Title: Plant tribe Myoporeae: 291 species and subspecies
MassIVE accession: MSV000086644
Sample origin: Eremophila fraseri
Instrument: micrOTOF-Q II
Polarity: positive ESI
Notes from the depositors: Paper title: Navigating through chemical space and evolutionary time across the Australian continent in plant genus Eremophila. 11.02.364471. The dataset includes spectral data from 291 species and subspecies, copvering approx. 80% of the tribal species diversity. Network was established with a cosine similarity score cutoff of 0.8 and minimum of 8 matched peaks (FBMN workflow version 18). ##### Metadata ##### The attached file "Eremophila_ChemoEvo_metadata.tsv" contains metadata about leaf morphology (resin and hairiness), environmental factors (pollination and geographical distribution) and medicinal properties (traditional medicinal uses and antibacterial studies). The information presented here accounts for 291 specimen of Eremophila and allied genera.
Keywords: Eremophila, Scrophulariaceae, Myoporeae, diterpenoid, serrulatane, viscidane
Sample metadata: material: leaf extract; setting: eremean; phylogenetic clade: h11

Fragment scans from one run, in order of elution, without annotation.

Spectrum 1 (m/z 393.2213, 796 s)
377.2596	27
376.2601	100
315.1913	18
297.1690	61
255.1581	27
251.1687	15
237.1533	14
219.1364	69
201.1286	67
191.1445	65
175.1474	37
173.1330	19
133.1025	44
119.0834	28
113.0967	15
95.0489	57
83.0487	19
67.0540	14

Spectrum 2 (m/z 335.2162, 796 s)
317.2128	40
173.1320	38
165.0893	31
161.1333	44
159.1147	30
151.0750	62
147.1171	42
135.1164	43
133.1000	42
121.1010	60
119.0847	55
109.1024	34
107.0860	68
105.0690	50
95.0856	100
93.0706	48
81.0686	55
69.0695	41

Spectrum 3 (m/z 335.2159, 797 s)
317.2132	51
299.1998	42
151.0768	70
149.1309	52
147.1149	54
145.1013	49
135.1175	42
133.1023	35
131.0867	40
121.1010	57
119.0845	79
109.0991	65
107.0856	77
105.0705	43
95.0858	100
93.0703	85
81.0691	66
69.0700	38

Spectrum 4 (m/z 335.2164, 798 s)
317.2135	59
161.1349	30
151.0749	59
149.1363	30
147.1143	44
145.1022	34
133.1049	32
131.0853	44
121.1004	46
109.1012	48
107.0851	61
105.0687	57
95.0864	100
93.0715	63
83.0844	35
81.0694	75
79.0535	35
69.0695	39

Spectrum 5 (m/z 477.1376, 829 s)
326.1189	4
325.0960	22
315.1185	3
307.0804	6
203.0626	2
197.0567	2
181.0537	4
164.0418	16
163.0385	100
153.0553	5
145.0325	3
109.0281	3
97.0291	9
85.0333	2
81.0339	2

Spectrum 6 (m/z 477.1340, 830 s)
459.1567	2
326.1333	4
326.0923	5
325.1457	4
325.0879	23
181.0564	10
165.0465	5
164.0421	13
163.1307	3
163.0398	100
153.0536	9
152.0598	2
145.0294	2
135.0405	2
127.0515	3
97.0288	9
89.0373	2
85.0277	4

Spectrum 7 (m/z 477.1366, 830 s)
451.8435	2
415.9421	2
325.1863	3
325.0927	14
307.0762	4
265.0776	2
182.0520	2
181.0495	6
173.0567	2
164.0407	13
163.0383	100
153.0567	6
151.0398	2
145.0367	3
135.0402	3
123.0559	2
97.0276	6
85.0273	3

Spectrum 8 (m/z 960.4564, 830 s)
478.1349	9
477.1425	41
472.1580	9
471.1482	26
435.1213	4
327.1046	5
326.0942	24
325.0922	100
322.2472	5
321.2426	17
310.0845	5
309.0979	16
303.2321	8
279.0949	5
257.0984	5
163.0392	43
147.0660	6
95.0849	5

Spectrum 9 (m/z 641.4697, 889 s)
304.2297	35
303.2312	100
303.0878	12
285.2372	16
257.2245	19
247.1651	15
193.1194	8
177.1710	6
169.1241	7
163.1506	12
149.1326	29
137.1261	7
135.1130	11
121.0995	21
110.1056	6
109.1025	15
107.0841	8
95.0853	7

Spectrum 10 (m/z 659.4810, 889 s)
321.2429	16
319.2480	15
305.2354	7
304.2838	7
304.2313	31
303.2330	100
301.2136	19
285.2189	14
269.2243	7
247.1669	10
233.1547	11
163.1477	10
149.1374	14
135.1159	8
121.0985	15
109.0962	11
95.0914	12
81.0681	7

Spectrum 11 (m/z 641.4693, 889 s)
304.2362	21
304.0996	5
303.2308	100
303.0822	13
285.2207	12
257.2280	8
247.1582	10
227.1805	7
219.1753	8
205.1210	7
179.1100	7
151.0768	5
149.1336	25
135.1151	13
121.1003	12
109.1015	11
95.0901	6
91.0662	6

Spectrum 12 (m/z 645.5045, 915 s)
306.2496	24
305.2474	100
288.2393	4
287.2339	15
269.2240	5
259.2419	6
249.1837	4
203.1782	3
195.1354	5
181.1216	5
177.1590	3
165.1635	6
151.1482	6
141.0893	11
137.1313	4
123.1182	6
109.1019	9
95.0856	5

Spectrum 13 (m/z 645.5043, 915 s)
306.2514	22
305.2473	100
288.2379	4
287.2361	12
269.2284	4
259.2406	6
231.1747	3
195.1389	3
181.1239	3
169.1221	3
165.1643	6
151.1476	5
141.0909	8
137.1322	3
123.1161	6
123.0796	3
109.1005	10
95.0851	7

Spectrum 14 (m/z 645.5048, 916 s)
306.2507	21
305.2472	100
288.2387	3
287.2373	13
269.2259	4
259.2407	6
249.1852	3
209.1515	2
195.1378	3
181.1223	3
165.1631	5
151.1484	4
141.0905	9
137.1311	4
123.1167	6
109.1010	9
95.0851	6
81.0697	3

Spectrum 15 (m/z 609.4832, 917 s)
306.2531	16
305.2468	100
287.2339	24
269.2261	8
259.2414	14
221.1534	8
203.1826	9
195.1308	7
166.1784	6
155.1043	7
153.0922	11
149.1293	7
141.0906	11
137.1296	9
135.1156	6
123.1129	17
109.1018	28
95.0860	18

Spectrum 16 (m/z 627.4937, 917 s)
306.2552	12
305.2473	100
288.2419	5
287.2329	14
259.2373	11
249.1821	5
205.1600	5
195.1429	5
177.1724	6
167.1134	7
165.1573	5
151.1423	5
137.1354	6
135.1160	5
123.1161	8
109.1011	17
95.0842	12
83.0849	5

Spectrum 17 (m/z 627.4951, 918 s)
306.2492	24
305.2456	100
288.2396	6
287.2343	15
269.2213	6
259.2423	10
181.1233	5
177.1577	5
167.1042	5
163.1460	8
151.1561	7
141.0907	12
137.1303	7
127.0730	7
123.1192	9
109.1005	13
95.0848	6
83.0834	9

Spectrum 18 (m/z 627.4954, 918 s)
306.2527	23
305.2473	100
288.2373	6
287.2402	16
269.2285	6
259.2415	6
231.1721	11
193.1228	5
177.1247	7
167.1041	7
163.1472	7
141.0928	5
137.1304	6
123.1167	7
111.1190	6
109.1045	9
95.0877	10
81.0672	7

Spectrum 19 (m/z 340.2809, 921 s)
305.2486	22
287.2370	15
259.2427	17
203.1774	16
163.1459	26
161.1320	16
149.1312	31
147.1155	23
137.1329	22
135.1171	37
123.1168	52
121.1018	31
109.1010	82
107.0861	37
95.0862	100
93.0703	17
83.0847	15
81.0693	70

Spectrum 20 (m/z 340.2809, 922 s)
305.2472	21
287.2392	20
203.1800	16
163.1477	26
161.1335	13
149.1331	24
147.1169	16
137.1318	13
135.1162	26
123.1189	36
121.1013	23
109.1004	74
107.0848	32
97.1019	14
95.0856	100
83.0861	13
81.0703	35
69.0689	17

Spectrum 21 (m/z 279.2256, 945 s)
135.1167	15
133.0989	10
131.0918	5
123.1146	8
121.0987	10
110.1074	4
109.1035	24
107.0840	14
96.0880	6
95.0855	91
93.0705	9
91.0542	5
83.0871	7
82.0724	6
81.0696	100
79.0517	11
69.0694	7
67.0541	91

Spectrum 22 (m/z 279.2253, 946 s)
173.1331	7
147.1217	4
135.1165	5
133.1012	6
123.1435	5
123.1168	9
123.0783	4
121.0989	12
109.1003	27
107.0846	12
96.0896	5
95.0856	91
93.0707	10
83.0841	7
81.0696	100
79.0559	9
69.0699	6
67.0539	90

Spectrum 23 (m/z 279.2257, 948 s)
149.1306	3
137.1325	4
135.1156	6
131.0817	4
123.1158	8
121.1004	6
109.1016	19
107.0851	10
96.0891	5
95.0857	84
93.0702	6
91.0540	3
82.0729	7
81.0698	100
79.0552	13
69.0692	7
68.0573	5
67.0539	65

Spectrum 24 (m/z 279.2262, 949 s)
173.1344	6
135.1180	6
123.1157	8
121.0993	8
119.0851	4
109.1014	29
107.0845	9
95.0856	89
93.0700	13
91.0530	5
83.0852	6
82.0745	5
81.0698	100
79.0555	12
69.0693	10
68.0577	7
67.0540	97
65.0379	5

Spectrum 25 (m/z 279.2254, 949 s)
149.1311	5
137.1324	6
135.1159	7
133.0997	7
123.1175	11
121.1003	9
109.1001	31
107.0847	11
96.0899	5
95.0853	79
93.0700	10
91.0524	4
83.0863	7
82.0731	9
81.0691	100
79.0538	10
69.0706	6
67.0542	94

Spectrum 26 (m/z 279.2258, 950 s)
149.1320	4
137.1316	5
135.1151	5
131.0848	4
123.1171	8
109.1024	18
107.0875	8
96.0872	10
95.0855	76
93.0690	15
85.0627	4
83.0862	4
82.0748	4
81.0698	90
79.0551	10
69.0694	5
68.0569	5
67.0541	100

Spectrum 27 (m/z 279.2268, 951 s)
147.1161	4
137.1297	6
135.1167	7
131.0855	7
123.1178	6
121.1122	6
109.1008	23
107.0836	9
105.0673	4
96.0934	5
95.0855	75
93.0695	14
82.0715	7
81.0694	100
79.0542	14
69.0704	8
68.0563	4
67.0543	78

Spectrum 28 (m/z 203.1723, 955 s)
161.1289	19
147.1170	60
145.1006	16
135.1146	9
133.1011	41
121.1004	14
119.0856	52
109.1041	25
107.0847	23
105.0696	100
95.0865	34
93.0701	25
92.0579	9
91.0550	46
81.0709	33
79.0537	14
69.0677	9
67.0543	20

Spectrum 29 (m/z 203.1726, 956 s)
161.1309	17
148.1205	9
147.1176	53
145.1003	11
133.1012	37
121.1021	14
119.0859	51
109.1008	13
107.0883	12
106.0729	8
105.0700	100
95.0863	27
93.0713	25
91.0544	41
81.0700	26
79.0539	16
69.0692	10
67.0542	16

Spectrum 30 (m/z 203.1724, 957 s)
161.1310	16
147.1177	56
145.1000	17
133.1012	40
131.0857	8
121.1020	12
119.0853	51
109.1006	18
107.0868	15
106.0734	10
105.0693	100
95.0862	26
93.0693	25
91.0540	44
81.0692	26
79.0541	16
69.0700	11
67.0541	15
